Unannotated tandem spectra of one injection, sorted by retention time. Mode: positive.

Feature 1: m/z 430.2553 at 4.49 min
126.087  0.077
140.102  0.147
149.092  0.068
161.127  0.078
162.122  0.323
166.081  0.124
168.096  0.147
180.096  0.599
181.100  0.105
245.157  0.134
260.156  0.120
287.167  0.127
288.151  0.125
305.176  0.265
396.312  0.178
414.323  1.000
415.325  0.268
428.260  0.070

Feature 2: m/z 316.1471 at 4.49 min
105.030  0.168
133.098  0.079
140.034  0.105
145.092  0.070
149.055  0.400
152.065  0.073
158.023  0.087
201.130  0.100
210.125  0.084
214.103  0.076
227.110  0.078
229.126  1.000
230.128  0.130
256.127  0.190
257.120  0.620
258.122  0.114
271.136  0.212
289.145  0.174

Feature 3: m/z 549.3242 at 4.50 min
124.072  0.013
126.087  0.025
136.107  0.016
166.081  0.026
180.096  0.022
257.156  0.022
299.165  0.478
300.173  0.810
301.180  0.672
302.183  0.122
303.161  0.013
424.245  0.752
425.250  0.393
426.260  0.605
427.263  0.175
428.266  0.018
547.309  0.019
549.324  1.000

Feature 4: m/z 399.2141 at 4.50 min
107.045  0.338
108.049  0.028
108.077  0.180
126.087  0.050
150.086  0.177
166.081  0.033
168.096  1.000
169.099  0.095
180.095  0.030
214.115  0.028
233.155  0.039
272.120  0.018
274.134  0.152
275.137  0.027
275.165  0.083
277.109  0.020
293.175  0.110
294.180  0.021

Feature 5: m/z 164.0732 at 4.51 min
77.036  0.176
78.040  0.021
95.046  0.262
96.048  0.022
105.031  1.000
106.035  0.124

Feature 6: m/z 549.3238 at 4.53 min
227.146  0.013
285.150  0.013
299.165  0.515
300.173  1.000
301.176  0.225
302.180  0.024
424.245  0.166
425.252  0.249
426.257  0.103
427.262  0.019
547.310  0.012
549.324  0.411

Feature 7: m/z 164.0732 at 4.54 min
77.037  0.205
78.039  0.026
95.045  0.276
96.048  0.012
105.031  1.000
106.034  0.099

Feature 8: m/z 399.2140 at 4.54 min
83.083  0.091
95.083  0.095
107.045  0.440
108.077  0.221
126.087  0.090
135.113  0.104
147.111  0.094
150.087  0.251
166.081  0.112
168.096  1.000
169.100  0.141
272.118  0.141
274.134  0.212
275.165  0.103
277.108  0.089
293.176  0.117
396.311  0.264
397.316  0.176

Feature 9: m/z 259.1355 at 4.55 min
94.063  0.152
105.031  0.319
106.034  0.385
122.056  0.335
138.086  0.119
162.107  0.159
164.072  0.186
174.109  0.122
188.124  0.219
189.095  0.264
201.060  0.134
203.149  0.230
214.116  0.208
215.075  0.208
216.120  0.365
231.141  1.000
232.144  0.123
259.135  0.365

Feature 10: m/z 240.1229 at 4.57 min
77.037  0.044
79.052  0.013
95.046  0.056
105.030  1.000
106.033  0.107
123.039  0.029
163.070  0.227
164.073  0.027

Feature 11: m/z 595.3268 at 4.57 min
126.087  0.057
166.081  0.059
180.096  0.094
299.129  0.131
300.132  0.137
343.154  0.054
344.161  0.129
345.168  0.511
346.172  0.106
466.217  0.214
467.221  0.694
468.225  0.209
469.235  0.048
470.249  1.000
471.251  0.345
592.300  0.216
593.310  0.215
595.327  0.806

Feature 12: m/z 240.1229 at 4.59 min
77.036  0.042
79.051  0.016
95.046  0.055
105.030  1.000
106.033  0.105
123.039  0.022
163.070  0.237
164.073  0.034

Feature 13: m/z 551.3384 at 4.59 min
126.087  0.038
150.085  0.024
166.081  0.020
180.096  0.040
299.165  0.092
300.173  0.209
301.180  0.525
302.184  0.108
303.158  0.022
388.271  0.075
424.244  0.047
425.252  0.058
426.260  1.000
427.263  0.296
428.265  0.038
548.340  0.032
549.326  0.100
551.340  0.623

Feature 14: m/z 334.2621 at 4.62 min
91.051  0.765
92.054  0.056
95.083  0.052
105.030  0.109
107.081  0.027
109.097  0.029
119.082  0.102
125.093  0.031
140.034  0.038
145.096  0.030
149.054  0.448
150.059  0.045
180.095  0.032
209.193  0.039
242.203  0.941
243.205  0.097
332.240  0.036
334.262  1.000

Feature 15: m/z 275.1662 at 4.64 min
81.068  0.045
93.068  0.028
95.080  0.029
96.078  0.047
105.067  0.059
107.070  0.100
109.097  0.023
119.080  0.023
122.093  0.147
124.109  0.057
135.063  0.066
135.112  0.035
136.071  0.079
145.094  0.028
150.086  1.000
151.089  0.103
152.102  0.265
273.223  0.026

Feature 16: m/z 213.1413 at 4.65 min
77.036  0.062
81.067  0.157
91.050  0.056
93.066  0.131
95.047  0.149
95.082  0.058
97.059  0.053
105.030  1.000
105.066  0.056
106.036  0.084
107.037  0.052
107.083  0.172
131.085  0.052
149.055  0.571
150.057  0.057
169.092  0.055
171.112  0.070

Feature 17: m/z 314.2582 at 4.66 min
81.068  0.034
95.081  0.028
97.098  0.065
105.030  0.061
105.066  0.031
107.082  0.043
114.124  1.000
115.126  0.066
121.098  0.035
123.076  0.026
128.139  0.422
129.142  0.031
139.107  0.029
140.032  0.026
147.111  0.025
149.054  0.105
182.147  0.091
200.157  0.049

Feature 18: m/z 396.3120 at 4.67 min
98.093  0.023
126.123  0.005
157.096  0.005
330.232  0.006
359.256  0.006
377.267  0.005
396.312  1.000

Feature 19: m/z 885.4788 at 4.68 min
180.096  0.025
343.153  0.049
398.328  0.063
399.330  0.022
466.217  0.022
468.231  0.051
469.236  0.015
486.242  0.023
593.311  0.040
594.314  0.018
595.326  0.029
758.384  0.015
759.393  0.025
760.399  0.108
761.404  0.051
762.406  0.015
883.463  0.205
885.479  1.000

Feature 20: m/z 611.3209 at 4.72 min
108.077  0.060
126.087  0.046
148.070  0.036
150.086  0.407
151.089  0.044
166.081  0.096
168.096  1.000
169.099  0.109
180.095  0.039
233.157  0.061
273.150  0.022
275.166  0.475
276.169  0.092
277.145  0.024
291.160  0.031
293.176  0.980
294.179  0.194
611.322  0.050

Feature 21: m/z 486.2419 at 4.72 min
140.102  0.088
180.095  0.109
182.074  0.147
287.129  0.055
301.143  0.082
303.159  0.064
329.137  0.103
337.241  0.062
345.132  0.189
346.139  0.323
347.143  0.066
359.147  0.100
361.163  0.773
362.166  0.193
412.270  0.129
413.274  0.073
426.225  0.103
486.242  1.000

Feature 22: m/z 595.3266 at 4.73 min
126.087  0.042
166.081  0.057
180.096  0.376
181.099  0.044
287.165  0.034
303.160  0.186
304.164  0.035
305.175  0.188
306.180  0.034
344.161  0.089
345.169  0.558
346.171  0.120
430.256  0.091
470.248  1.000
471.251  0.302
472.246  0.050
593.313  0.076
595.327  0.782

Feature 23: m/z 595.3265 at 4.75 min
126.087  0.064
166.081  0.089
168.097  0.062
180.096  0.653
181.099  0.071
303.160  0.203
305.175  0.397
306.178  0.075
344.160  0.098
345.168  0.537
346.171  0.125
430.255  0.258
431.258  0.054
470.248  1.000
471.252  0.310
472.252  0.058
593.315  0.067
595.328  0.748

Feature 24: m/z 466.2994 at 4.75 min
107.082  0.105
133.097  0.120
145.096  0.130
147.111  0.102
158.077  0.102
159.112  0.122
160.070  0.593
180.096  0.173
181.098  0.112
199.141  0.109
213.156  0.133
319.231  0.147
321.113  0.424
337.243  0.240
339.123  1.000
340.125  0.191
412.271  0.248
464.309  0.179

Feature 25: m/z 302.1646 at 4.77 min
84.078  0.079
112.072  0.607
123.040  1.000
124.043  0.065
138.086  0.203
139.072  0.057
149.055  0.073
150.086  0.072
164.101  0.254
178.118  0.077
179.124  0.278
180.131  0.132
189.084  0.058
215.111  0.065
230.134  0.061
243.141  0.304
244.145  0.070
302.165  0.814

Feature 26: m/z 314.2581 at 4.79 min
69.069  0.020
83.083  0.037
91.051  0.019
93.067  0.022
95.082  0.039
109.097  0.107
111.112  0.017
119.081  0.038
126.123  0.021
136.107  0.040
137.091  0.056
142.154  1.000
143.158  0.091
149.055  0.031
154.117  0.964
155.120  0.063
172.127  0.547
173.130  0.051

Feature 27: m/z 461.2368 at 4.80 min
133.096  0.361
145.096  0.501
157.095  0.869
161.127  0.397
171.111  1.000
183.110  0.512
187.141  0.449
197.125  0.614
203.099  0.385
213.157  0.411
225.119  0.572
231.130  0.350
239.135  0.464
243.130  0.678
257.144  0.643
273.174  0.864
303.148  0.880
355.215  0.617

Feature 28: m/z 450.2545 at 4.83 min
83.083  0.049
97.098  0.152
107.082  0.076
125.092  0.405
126.094  0.060
135.076  0.047
153.087  0.060
154.092  0.048
171.096  0.270
189.106  0.358
227.120  1.000
228.123  0.149
245.130  0.610
246.134  0.090
397.209  0.187
398.213  0.054
415.219  0.317
416.222  0.085

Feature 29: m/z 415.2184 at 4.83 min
95.083  0.085
97.098  0.132
107.082  0.101
125.091  0.191
133.097  0.092
157.096  0.088
158.095  0.087
184.110  0.409
189.106  0.099
227.120  0.089
230.113  1.000
231.116  0.109
242.114  0.127
253.186  0.115
271.195  0.114
288.115  0.121
396.313  0.141
415.215  0.169

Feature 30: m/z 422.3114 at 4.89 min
95.083  0.128
107.082  0.179
109.097  0.190
113.056  1.000
121.097  0.145
133.097  0.182
145.096  0.115
147.113  0.141
159.110  0.133
161.090  0.114
295.135  0.467
296.140  0.114
353.237  0.155
371.248  0.140
419.226  0.187
420.233  0.190
420.299  0.290
422.309  0.300

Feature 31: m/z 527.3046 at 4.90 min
150.087  0.041
217.126  0.027
328.191  0.063
342.206  1.000
343.209  0.241
370.201  0.059
384.216  0.318
385.218  0.094
388.210  0.100
389.213  0.029
402.225  0.284
403.228  0.081
440.239  0.037
454.253  0.034
467.286  0.213
468.289  0.068
509.294  0.033
527.305  0.320

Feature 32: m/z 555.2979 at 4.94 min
126.087  0.090
184.067  0.108
193.127  1.000
194.129  0.132
261.151  0.262
288.114  0.369
368.221  0.075
369.205  0.545
370.206  0.148
386.231  0.254
387.233  0.111
400.208  0.169
413.193  0.161
430.218  0.202
494.285  0.123
552.336  0.125
553.281  0.079
553.336  0.098

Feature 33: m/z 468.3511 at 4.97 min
109.098  0.290
133.096  0.201
145.097  0.386
147.112  0.240
159.112  0.261
171.111  0.213
213.157  0.290
251.171  0.213
253.185  0.224
297.210  0.281
379.286  1.000
380.288  0.336
395.281  0.253
397.297  0.871
398.302  0.312
415.306  0.452
465.266  0.278
466.273  0.250

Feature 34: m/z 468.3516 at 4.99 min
109.098  0.302
133.096  0.249
145.097  0.419
159.111  0.289
171.111  0.260
213.156  0.280
251.170  0.298
253.186  0.259
297.211  0.321
379.287  1.000
380.291  0.361
395.279  0.273
397.297  0.797
398.299  0.260
415.306  0.329
465.265  0.427
465.314  0.297
466.276  0.328

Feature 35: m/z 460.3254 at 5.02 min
93.068  0.078
109.096  0.035
124.108  0.500
125.093  0.037
125.113  0.068
133.097  0.046
135.113  0.039
142.118  0.567
143.122  0.057
145.095  0.044
149.091  0.045
217.137  0.047
227.122  0.044
238.136  0.102
239.143  0.100
457.287  0.037
458.300  0.052
460.327  1.000

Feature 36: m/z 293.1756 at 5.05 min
91.051  0.110
95.083  0.112
105.031  0.113
105.067  0.118
107.045  0.121
108.077  1.000
133.096  0.171
136.071  0.116
138.086  0.304
147.112  0.110
150.086  0.346
164.066  0.954
165.068  0.127
168.096  0.870
190.116  0.317
204.095  0.133
204.134  0.117
232.125  0.388

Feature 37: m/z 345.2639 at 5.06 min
81.067  0.064
93.066  0.079
97.008  0.167
105.029  0.070
111.023  0.161
119.081  0.167
121.025  0.090
135.112  0.067
149.056  0.083
161.129  0.062
163.069  0.064
165.048  0.148
194.183  0.087
209.130  0.480
210.132  0.075
226.210  1.000
227.214  0.100
240.188  0.206

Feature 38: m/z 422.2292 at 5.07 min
107.082  0.028
108.077  0.037
130.061  1.000
131.064  0.109
133.096  0.037
145.097  0.035
147.113  0.029
150.087  0.034
159.112  0.032
161.127  0.027
168.096  0.352
169.099  0.044
180.096  0.267
181.099  0.040
213.157  0.028
293.177  0.057
385.297  0.076
420.296  0.030

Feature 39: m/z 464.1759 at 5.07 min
89.057  0.028
105.030  0.130
133.097  0.015
135.113  0.013
145.096  0.016
149.018  0.278
149.055  1.000
150.022  0.030
150.058  0.128
161.127  0.014
193.044  0.014
193.080  0.070
213.157  0.014
227.121  0.015
241.135  0.016
411.277  0.016
461.312  0.039
462.311  0.036

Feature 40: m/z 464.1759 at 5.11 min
95.082  0.061
105.030  0.116
109.098  0.058
133.096  0.066
145.095  0.065
149.019  0.290
149.055  1.000
150.058  0.108
157.096  0.065
159.111  0.098
193.079  0.078
213.155  0.106
411.277  0.069
429.287  0.058
461.268  0.062
461.315  0.063
462.307  0.160
462.338  0.142

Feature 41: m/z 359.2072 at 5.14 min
81.067  0.049
91.053  0.096
93.066  0.071
95.083  0.053
105.030  0.136
105.064  0.048
109.097  0.061
117.066  0.068
119.081  1.000
120.083  0.053
135.073  0.047
145.097  0.079
149.128  0.058
159.111  0.061
163.070  0.142
242.203  0.177
270.234  0.072
359.207  0.197

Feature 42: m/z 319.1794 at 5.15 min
105.066  0.049
107.081  0.063
109.098  0.061
119.081  0.051
135.076  0.050
137.092  0.151
149.091  0.154
165.086  1.000
166.089  0.082
175.107  0.054
177.085  0.123
189.084  0.156
191.100  0.070
203.100  0.353
205.117  0.057
217.115  0.052
283.159  0.064
301.168  0.061

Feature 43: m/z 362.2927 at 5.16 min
91.051  0.469
92.053  0.037
104.058  0.013
105.031  0.030
117.066  0.015
119.082  0.223
120.085  0.032
149.090  0.015
163.069  0.058
194.111  0.014
209.052  0.025
242.204  0.036
270.233  0.721
271.238  0.099
292.217  0.031
301.167  0.015
360.276  0.045
362.293  1.000

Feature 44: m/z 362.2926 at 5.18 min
91.051  0.554
92.054  0.051
95.083  0.016
105.030  0.049
107.080  0.020
119.081  0.082
131.079  0.021
133.097  0.022
145.096  0.020
159.114  0.026
163.069  0.070
205.126  0.023
209.053  0.052
270.234  0.792
271.237  0.136
292.217  0.034
360.279  0.040
362.294  1.000

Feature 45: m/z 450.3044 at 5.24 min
121.097  0.138
133.097  0.130
135.113  0.142
145.097  0.141
147.112  0.189
149.126  0.136
158.076  0.223
159.112  0.130
161.127  0.224
175.142  0.174
201.157  0.314
215.173  0.205
227.120  0.214
321.247  0.237
339.257  0.560
340.260  0.182
414.286  1.000
415.291  0.329

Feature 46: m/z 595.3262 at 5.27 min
124.072  0.035
126.087  0.024
166.081  0.011
180.096  1.000
181.099  0.120
289.179  0.014
301.146  0.014
303.160  0.328
304.163  0.071
305.174  0.047
345.169  0.065
346.174  0.017
346.208  0.012
470.248  0.155
471.253  0.058
592.366  0.012
593.308  0.020
595.326  0.081

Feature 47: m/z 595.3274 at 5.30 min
124.071  0.020
126.087  0.018
180.096  1.000
181.099  0.108
303.160  0.170
304.163  0.036
305.175  0.072
306.179  0.012
345.169  0.036
470.248  0.094
471.253  0.030
593.306  0.011
595.326  0.046

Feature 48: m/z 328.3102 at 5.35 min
95.082  0.012
97.097  0.009
107.082  0.009
123.039  0.017
135.112  0.010
145.097  0.009
149.055  0.023
149.090  0.010
170.148  0.024
184.198  0.010
186.141  0.011
186.216  0.089
187.219  0.009
188.158  0.111
189.162  0.015
293.204  0.011
326.238  0.017
328.310  1.000

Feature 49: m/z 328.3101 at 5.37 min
81.067  0.036
93.067  0.039
95.082  0.046
105.066  0.036
107.082  0.044
109.097  0.041
119.082  0.035
121.097  0.047
145.097  0.036
147.112  0.048
149.055  0.049
161.128  0.045
170.148  0.033
186.215  0.095
188.159  0.127
293.203  0.067
326.237  0.092
328.310  1.000

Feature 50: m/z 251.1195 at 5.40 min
81.067  0.047
91.052  0.022
105.065  0.021
107.046  0.021
107.084  0.020
119.080  0.024
121.024  0.050
121.097  0.024
135.040  0.346
135.112  0.018
136.045  0.018
139.035  0.335
145.094  0.022
153.049  0.556
154.052  0.034
191.100  0.019
209.111  1.000
210.116  0.082

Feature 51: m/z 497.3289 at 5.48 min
95.083  0.562
107.081  0.523
109.097  0.589
119.081  0.540
121.096  0.561
133.095  0.534
135.076  0.483
135.112  0.493
145.096  0.754
147.111  0.725
149.092  0.474
149.127  0.471
151.070  0.534
159.111  0.463
161.127  0.619
165.085  1.000
221.147  0.674
495.300  0.622

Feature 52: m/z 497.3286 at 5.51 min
81.067  0.745
95.083  0.871
109.098  0.777
119.081  0.787
121.097  0.793
131.081  0.624
133.095  0.982
135.112  0.611
145.096  0.975
147.112  0.673
149.091  0.794
159.112  1.000
161.126  0.899
165.086  0.911
171.111  0.613
185.126  0.721
203.136  0.684
221.147  0.742

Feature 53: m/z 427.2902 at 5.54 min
93.066  0.671
95.082  0.516
105.067  0.524
107.080  0.535
109.097  0.549
119.082  0.710
121.097  0.592
133.096  0.584
135.112  0.609
145.097  0.665
147.112  0.738
149.091  0.489
151.069  0.683
159.112  0.570
161.091  0.491
161.128  0.849
217.151  0.626
411.258  1.000

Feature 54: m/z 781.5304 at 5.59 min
145.096  0.019
215.171  0.022
245.145  0.021
309.246  0.436
310.249  0.104
319.230  0.024
327.256  0.029
337.240  0.170
338.243  0.044
355.250  0.789
356.253  0.209
357.256  0.026
373.260  1.000
374.263  0.276
375.266  0.036
391.270  0.463
392.273  0.134
393.275  0.019

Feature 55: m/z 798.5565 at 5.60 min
309.246  0.114
310.250  0.027
337.240  0.057
355.250  0.306
356.253  0.081
373.260  0.739
374.263  0.195
375.266  0.026
391.270  1.000
392.273  0.279
393.276  0.041
408.295  0.041
410.243  0.023
413.251  0.223
414.254  0.020
605.374  0.049
605.875  0.039
606.377  0.015

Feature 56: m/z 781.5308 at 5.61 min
145.096  0.020
215.172  0.023
245.145  0.024
309.246  0.457
310.250  0.111
319.231  0.024
327.256  0.031
337.240  0.177
338.243  0.047
355.250  0.806
356.253  0.215
357.256  0.027
373.260  1.000
374.263  0.275
375.266  0.036
391.270  0.454
392.273  0.129
393.275  0.018

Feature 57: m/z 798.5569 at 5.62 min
309.246  0.130
310.250  0.031
337.240  0.062
355.250  0.340
356.253  0.088
371.244  0.056
373.260  0.808
374.263  0.210
375.266  0.030
389.254  0.046
391.270  1.000
392.273  0.286
393.276  0.041
408.296  0.038
411.236  0.037
413.251  0.320
414.255  0.034
605.374  0.034

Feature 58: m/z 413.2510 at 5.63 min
107.083  0.025
109.097  0.024
121.097  0.022
133.097  0.025
135.112  0.021
145.096  0.031
147.111  0.035
149.128  0.023
159.111  0.029
161.127  0.020
199.144  0.018
215.172  0.068
309.247  0.019
311.249  0.018
357.260  0.020
381.302  0.022
411.236  0.341
413.251  1.000

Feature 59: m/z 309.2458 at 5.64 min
93.066  0.168
95.083  0.174
105.066  0.171
107.082  0.181
109.097  0.165
119.081  0.165
121.098  0.167
131.079  0.156
145.097  1.000
147.112  0.163
149.126  0.271
161.126  0.193
199.142  0.358
201.157  0.186
213.157  0.164
215.174  0.229
227.172  0.200
309.247  0.618

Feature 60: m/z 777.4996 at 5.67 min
147.112  0.019
307.231  0.016
309.247  0.021
325.241  0.313
326.244  0.079
327.250  0.015
335.225  0.036
353.235  0.147
354.238  0.037
355.249  0.042
371.245  1.000
372.248  0.289
373.256  0.076
374.262  0.013
389.157  0.012
389.254  0.176
390.258  0.050
391.268  0.027

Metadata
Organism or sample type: Homo sapiens
Mass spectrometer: impact
Material: feces
Method: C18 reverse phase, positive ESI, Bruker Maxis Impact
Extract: methanol-water (1:1)
Clinical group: healthy
Dataset: SEED Grants - - Fecal
